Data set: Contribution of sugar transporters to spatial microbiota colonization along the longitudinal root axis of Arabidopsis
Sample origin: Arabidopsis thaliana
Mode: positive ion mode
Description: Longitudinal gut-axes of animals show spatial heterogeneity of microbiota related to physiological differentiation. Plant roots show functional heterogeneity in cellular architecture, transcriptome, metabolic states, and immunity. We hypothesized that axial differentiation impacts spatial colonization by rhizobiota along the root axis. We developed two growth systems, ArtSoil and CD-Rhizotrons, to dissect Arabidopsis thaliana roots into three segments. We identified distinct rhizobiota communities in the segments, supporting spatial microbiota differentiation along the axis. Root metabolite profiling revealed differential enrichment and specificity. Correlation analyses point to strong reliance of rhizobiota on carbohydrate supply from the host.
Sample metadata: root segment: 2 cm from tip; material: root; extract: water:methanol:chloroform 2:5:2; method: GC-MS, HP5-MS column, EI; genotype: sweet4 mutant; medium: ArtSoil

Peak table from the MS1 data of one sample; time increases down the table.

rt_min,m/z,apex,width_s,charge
21.12,83.1,6.0e3,2,-
21.12,145.1,5.8e3,2,-
21.12,95.1,4.7e3,2,-
21.12,98.0,3.8e3,2,-
21.12,159.0,3.7e3,2,1
21.12,143.0,3.5e3,2,-
21.12,70.1,3.4e3,2,-
21.12,112.1,3.3e3,2,-
21.12,132.0,3.3e3,2,-
21.12,113.1,3.2e3,2,-
21.12,84.0,3.1e3,2,-
21.12,156.0,3.0e3,1,-
21.12,123.1,2.8e3,2,-
21.12,185.1,2.7e3,1,-
21.12,99.0,2.7e3,2,-
21.12,82.0,2.6e3,2,-
21.12,246.1,2.5e3,2,-
21.12,172.1,2.0e3,2,-
21.12,231.1,2.0e3,2,-
21.12,266.1,1.9e3,2,-
21.12,171.0,1.8e3,2,-
21.12,228.0,1.8e3,2,-
21.12,201.1,1.2e4,2,1
21.12,213.1,6.1e3,1,1
21.12,139.1,3.4e3,2,-
21.12,109.1,3.0e3,2,-
21.12,325.2,2.6e3,1,1
21.12,229.1,2.5e3,2,-
21.12,215.1,2.5e3,2,-
21.12,497.4,2.3e3,1,1
21.12,137.0,2.2e3,2,-
21.12,249.1,2.0e3,2,-
21.12,170.0,2.0e3,2,-
21.12,173.0,1.9e3,2,-
21.12,157.0,2.5e3,2,-
21.19,68.0,1.9e3,3,-
21.19,96.0,5.9e3,5,-
21.19,172.0,4.6e3,2,-
21.19,341.2,1.3e4,3,1
21.19,129.0,9.3e3,3,-
21.19,97.1,8.5e3,3,-
21.19,213.1,8.3e3,2,1
21.19,145.1,7.0e3,2,-
21.19,85.1,6.5e3,3,-
21.19,95.1,5.8e3,3,-
21.19,70.1,5.5e3,2,-
21.19,113.1,5.0e3,3,-
21.19,229.1,4.8e3,2,-
21.19,143.0,4.7e3,2,-
21.19,139.1,4.5e3,3,-
21.19,112.1,4.5e3,3,-
21.19,109.1,4.2e3,3,-
21.19,99.1,4.2e3,3,-
21.19,81.0,4.1e3,3,-
21.19,231.1,4.0e3,2,-
21.19,84.0,4.0e3,3,-
21.19,91.0,3.5e3,4,-
21.19,157.0,3.2e3,3,-
21.19,497.4,3.1e3,3,1
21.19,123.1,3.0e3,3,-
21.19,130.0,2.7e3,4,-
21.19,249.1,2.4e3,3,-
21.19,230.1,2.2e3,2,-
21.19,154.1,2.1e3,3,-
21.19,138.1,2.0e3,2,-
21.19,137.1,1.9e3,3,-
21.19,257.1,1.9e3,3,-
21.20,201.1,1.6e4,3,1
21.20,357.3,1.0e4,2,1
21.20,117.0,9.4e3,3,1
21.20,159.1,7.0e3,2,1
21.20,247.2,6.8e3,2,1
21.20,98.1,5.7e3,3,-
21.20,246.1,5.2e3,2,-
21.20,169.1,5.1e3,3,-
21.20,173.0,4.0e3,3,-
21.20,82.1,3.8e3,3,-
21.20,228.1,3.4e3,2,-
21.20,170.0,3.1e3,2,-
21.20,215.1,3.0e3,2,-
21.20,325.2,2.9e3,3,1
21.20,171.1,2.9e3,2,-
21.20,266.1,2.8e3,3,-
21.20,125.1,2.2e3,4,-
21.20,116.0,2.0e3,4,-
21.20,356.2,1.9e3,3,-
21.20,131.1,1.0e4,3,-
21.20,83.1,8.6e3,3,-
21.20,71.1,8.4e3,3,-
21.20,210.0,2.0e3,3,-
21.20,146.1,1.9e3,4,-
21.20,243.0,2.3e3,4,-
21.21,111.1,9.9e3,3,-
21.21,268.2,6.3e3,3,-
21.21,132.0,5.8e3,3,-
21.21,156.0,4.6e3,3,-
21.21,72.1,2.3e3,4,-
21.21,110.1,1.9e3,3,-
21.22,185.1,8.7e3,2,1
21.22,324.2,3.9e3,1,-
21.22,395.4,2.4e3,2,1
21.22,414.3,2.8e3,2,-
21.29,85.1,2.1e3,2,-
21.45,361.1,1.9e3,4,-
21.45,318.1,2.5e3,2,-
21.45,433.2,2.1e3,2,1
21.46,415.0,4.1e3,2,1
21.47,295.1,1.2e4,2,1
21.47,431.1,7.2e3,2,1
21.47,369.1,5.8e3,2,-
21.47,505.1,3.8e3,2,1
21.47,265.0,3.8e3,2,-
21.47,324.9,2.5e3,2,-
21.47,279.0,2.1e3,2,-
21.47,206.0,2.0e3,2,-
21.47,87.0,1.8e3,7,-
21.47,341.0,1.0e4,2,1
21.47,503.1,9.7e3,2,1
21.47,267.0,5.9e3,2,1
21.47,401.0,4.0e3,2,1
21.47,343.0,3.5e3,3,1
21.47,370.1,2.5e3,2,-
21.47,145.0,2.1e3,3,-
21.47,205.0,3.2e3,3,-
21.62,361.1,1.9e3,5,-
21.62,197.0,2.7e3,2,-
21.62,157.0,2.4e3,2,-
21.63,129.0,1.5e4,2,1
21.63,218.1,1.2e4,2,-
21.63,318.1,1.2e4,2,-
21.63,289.1,9.0e3,2,1
21.63,103.0,8.8e3,2,-
21.63,305.1,8.3e3,2,-
21.63,205.0,6.1e3,2,-
21.63,230.1,5.9e3,2,-
21.63,219.1,5.4e3,2,1
21.63,293.1,4.0e3,2,1
21.63,265.0,3.9e3,2,-
21.63,231.1,3.8e3,2,-
21.63,169.0,3.7e3,2,-
21.63,243.1,3.4e3,2,1
21.63,306.1,3.1e3,2,-
21.63,143.0,3.0e3,2,-
21.63,206.1,2.9e3,2,-
21.63,271.0,2.5e3,2,-
21.63,171.0,2.5e3,2,1
21.63,189.0,2.4e3,2,-
21.63,345.1,2.3e3,2,-
21.63,132.0,2.3e3,2,-
21.63,145.0,2.1e3,2,-
21.63,344.1,2.0e3,2,-
21.63,163.0,2.0e3,6,-
21.63,155.0,2.0e3,2,-
21.63,569.3,2.0e3,2,1
21.63,433.2,9.3e3,2,1
21.63,319.1,6.8e3,2,-
21.63,343.1,3.9e3,2,-
21.63,233.1,3.6e3,2,-
21.63,320.1,3.2e3,2,1
21.63,203.0,2.5e3,2,-
21.63,246.1,2.3e3,1,-
21.63,232.0,2.1e3,2,-
21.63,523.3,2.1e3,1,1
21.63,273.0,2.0e3,2,-
21.63,593.3,2.0e3,2,-
21.63,199.0,1.9e3,2,-
21.70,227.0,2.4e3,1,1
21.74,204.1,7.8e3,2,-
21.92,211.0,1.8e3,5,-
21.93,357.0,1.9e3,3,-
21.93,328.0,1.8e3,4,-
21.93,201.0,2.2e3,3,-
21.94,175.0,2.0e3,7,-
21.94,241.1,1.9e3,2,-
21.95,129.0,1.7e4,2,-
21.95,169.0,1.6e4,2,1
21.95,103.0,1.4e4,2,1
21.95,243.1,1.3e4,2,1
21.95,309.1,7.0e3,1,1
21.95,331.1,6.0e3,2,-
21.95,189.0,4.6e3,2,-
21.95,232.1,4.3e3,2,-
21.95,231.1,3.9e3,2,-
21.95,157.0,3.4e3,2,-
21.95,130.0,3.3e3,3,-
21.95,235.0,3.1e3,2,-
21.95,236.1,2.9e3,1,-
21.95,101.0,2.9e3,3,-
21.95,155.0,2.8e3,2,-
21.95,161.0,2.1e3,4,-
21.95,333.1,2.1e3,2,-
21.95,233.0,2.0e3,2,-
21.95,271.1,1.5e4,2,1
21.95,450.2,9.9e3,1,1
21.95,117.0,6.5e3,5,-
21.95,319.1,5.6e3,2,-
21.95,245.1,4.7e3,2,1
21.95,229.1,4.2e3,2,-
21.95,293.1,3.4e3,2,-
21.95,294.1,2.7e3,2,-
21.95,163.0,2.6e3,3,-
21.95,257.0,2.1e3,6,-
21.95,116.0,1.9e3,6,-
21.95,89.0,2.4e3,4,-
21.99,306.1,4.4e3,2,-
21.99,129.0,1.8e4,2,-
21.99,319.1,1.0e4,2,-
21.99,203.1,4.1e3,2,-
21.99,291.1,3.4e3,2,-
21.99,190.0,2.8e3,2,-
21.99,113.0,2.3e3,4,-
21.99,215.0,1.9e3,2,-
21.99,361.2,1.6e4,2,1
21.99,230.1,1.4e4,2,-
21.99,305.1,1.2e4,2,-
21.99,318.1,1.1e4,2,-
21.99,433.2,1.1e4,2,1
21.99,265.1,8.3e3,2,1
21.99,293.1,6.6e3,2,1
21.99,243.1,6.5e3,2,-
21.99,189.0,5.7e3,2,-
21.99,231.1,5.7e3,2,-
21.99,343.1,5.0e3,2,-
21.99,271.1,4.9e3,2,-
21.99,143.0,3.7e3,2,-
21.99,307.1,3.1e3,2,1
21.99,344.1,2.5e3,2,-
21.99,233.0,2.3e3,2,-
21.99,304.1,2.2e3,2,-
21.99,317.0,2.0e3,2,-
22.00,320.1,4.1e3,2,1
22.00,523.3,3.2e3,2,1
22.00,332.1,3.1e3,2,-
22.00,345.1,2.6e3,2,-
22.14,156.0,2.2e3,38,-
22.14,103.0,8.1e3,2,-
22.14,305.1,2.2e3,2,-
22.15,361.2,1.5e4,2,1
22.15,129.0,8.3e3,2,-
22.15,243.1,7.7e3,2,1
22.15,218.1,7.2e3,3,-
22.15,271.1,5.6e3,2,1
22.15,450.2,4.9e3,2,1
22.15,339.1,4.5e3,2,1
22.15,219.1,4.1e3,2,-
22.15,155.0,3.1e3,2,-
22.15,319.1,2.8e3,2,-
22.15,203.0,2.4e3,2,-
22.15,206.0,2.3e3,4,-
22.15,232.0,2.2e3,3,-
22.15,229.1,1.8e3,2,-
22.15,205.0,6.3e3,2,-
22.15,415.0,4.9e3,2,1
22.15,189.0,3.0e3,2,-
22.15,145.0,2.7e3,2,-
22.15,279.1,2.4e3,2,-
22.15,157.0,2.1e3,5,-
22.15,235.0,1.8e3,2,-
22.15,183.1,1.8e3,6,-
22.15,295.1,1.5e4,2,1
22.15,341.0,1.3e4,2,1
22.15,503.1,1.0e4,2,1
22.15,431.1,8.5e3,2,1
22.15,267.0,8.2e3,2,1
22.15,369.1,7.1e3,2,-
22.15,265.0,4.9e3,2,-
22.15,401.0,4.2e3,2,1
22.15,325.0,3.8e3,2,1
22.15,505.1,3.7e3,2,1
22.15,370.1,3.0e3,2,-
22.15,266.0,2.7e3,2,-
22.15,402.9,2.3e3,2,-
22.18,236.0,2.0e3,2,-
22.19,315.1,1.0e4,2,1
22.19,169.0,9.8e3,2,-
22.19,299.0,5.4e3,2,1
22.19,258.1,3.6e3,2,-
22.19,170.0,2.2e3,2,-
22.19,211.0,2.0e3,4,-
22.19,259.0,1.8e3,2,-
22.19,230.1,6.1e3,2,-
22.19,231.1,2.3e3,4,-
22.46,165.0,2.3e3,55,-
22.67,119.0,6.9e3,2,-
22.67,219.0,3.3e3,8,-
22.68,134.0,4.7e3,2,-
22.75,361.1,4.9e3,2,1
22.75,264.0,2.3e3,2,-
22.75,169.0,2.3e3,3,-
22.75,243.1,1.9e3,3,-
22.87,267.0,6.3e3,4,-
22.87,401.0,3.1e3,2,1
22.88,282.0,1.0e4,3,-
22.88,341.0,1.0e4,3,1
22.88,295.1,1.0e4,2,1
22.88,503.2,7.2e3,2,1
22.88,369.1,5.3e3,2,-
22.88,415.0,3.3e3,3,-
22.88,267.9,2.5e3,3,-
22.88,505.1,2.6e3,2,1
22.88,211.0,1.8e3,11,-
22.88,324.9,2.4e3,3,-
22.88,370.1,2.3e3,2,-
22.88,279.0,1.9e3,2,-
22.89,145.0,1.9e3,3,-
23.04,487.2,5.8e3,4,1
23.06,297.1,1.6e4,2,1
23.21,297.1,3.6e3,2,1
23.31,94.0,1.8e3,4,-
23.32,91.0,5.6e3,3,-
23.32,95.1,1.1e4,2,-
23.32,119.0,8.8e3,2,-
23.32,121.1,8.6e3,2,-
23.32,81.1,8.4e3,3,-
23.32,342.3,7.8e3,2,-
23.32,163.1,6.2e3,3,1
23.32,261.2,5.7e3,2,1
23.32,130.0,5.4e3,3,-
23.32,93.0,5.0e3,3,-
23.32,157.0,3.3e3,3,-
23.32,175.1,3.2e3,3,-
23.32,171.0,2.1e3,3,-
23.32,185.0,2.0e3,2,-
23.32,136.0,2.0e3,3,-
23.32,187.0,1.9e3,2,-
23.32,273.1,1.9e3,2,-
23.32,367.3,1.1e4,2,1
23.32,472.4,9.5e3,2,1
23.32,145.1,8.9e3,2,-
23.32,107.1,8.2e3,2,-
23.32,255.1,8.2e3,2,1
23.32,109.1,7.1e3,2,-
23.32,159.1,6.8e3,2,-
23.32,105.0,6.6e3,3,-
23.32,161.1,6.2e3,2,-
23.32,160.1,5.1e3,2,-
23.32,123.1,4.2e3,3,-
23.32,111.1,4.1e3,3,-
23.32,203.1,3.6e3,3,-
23.32,155.1,3.2e3,3,-
23.32,215.1,2.8e3,2,-
23.32,158.1,2.6e3,2,-
23.32,106.0,2.4e3,3,-
23.32,289.2,2.3e3,2,-
23.32,169.0,2.3e3,4,-
23.32,247.2,2.2e3,2,-
23.32,199.1,2.1e3,2,-
23.32,162.0,2.1e3,2,-
23.32,229.1,2.1e3,3,-
23.32,108.0,2.1e3,3,-
23.32,340.2,1.9e3,2,-
23.33,71.1,6.1e3,3,-
23.33,143.0,5.5e3,2,-
23.33,213.1,4.7e3,2,-
23.33,120.1,4.1e3,2,-
23.33,173.1,3.8e3,2,-
23.33,457.4,3.7e3,2,-
23.33,146.1,3.3e3,2,-
23.33,189.0,3.3e3,3,-
23.33,315.1,2.7e3,3,1
23.33,137.0,2.7e3,3,-
23.33,132.0,2.4e3,3,-
23.33,151.0,2.4e3,3,-
23.33,201.1,2.3e3,2,-
23.33,122.0,2.0e3,2,-
23.33,139.1,1.9e3,3,-
23.33,125.1,2.8e3,3,-
23.33,259.2,2.6e3,3,-
23.33,156.0,2.4e3,18,-
23.33,257.1,3.3e3,3,-
23.33,233.1,2.3e3,3,-
23.33,232.1,2.1e3,4,-
23.40,204.1,4.6e3,10,-
23.51,110.1,2.1e3,3,-
23.51,94.0,2.0e3,2,-
23.52,97.1,7.7e3,3,-
23.52,93.0,5.7e3,2,-
23.52,130.0,4.9e3,3,-
23.52,137.1,2.5e3,3,-
23.52,108.0,1.9e3,3,-
23.52,145.1,9.0e3,2,-
23.52,119.0,8.2e3,3,-
23.52,107.1,6.9e3,2,-
23.52,105.0,6.7e3,3,-
23.52,109.1,6.2e3,3,-
23.52,379.3,5.5e3,2,1
23.52,143.0,5.4e3,2,-
23.52,215.1,4.6e3,2,-
23.52,189.1,3.2e3,3,-
23.52,372.2,2.9e3,2,-
23.52,146.1,2.9e3,3,-
23.52,201.1,2.6e3,2,-
23.52,243.1,2.3e3,3,1
23.52,394.4,1.4e4,2,1
23.52,81.1,1.1e4,2,-
23.52,159.1,9.3e3,2,-
23.52,355.2,7.5e3,3,1
23.52,95.1,7.4e3,3,-
23.52,91.1,6.2e3,3,-
23.52,139.1,6.0e3,2,-
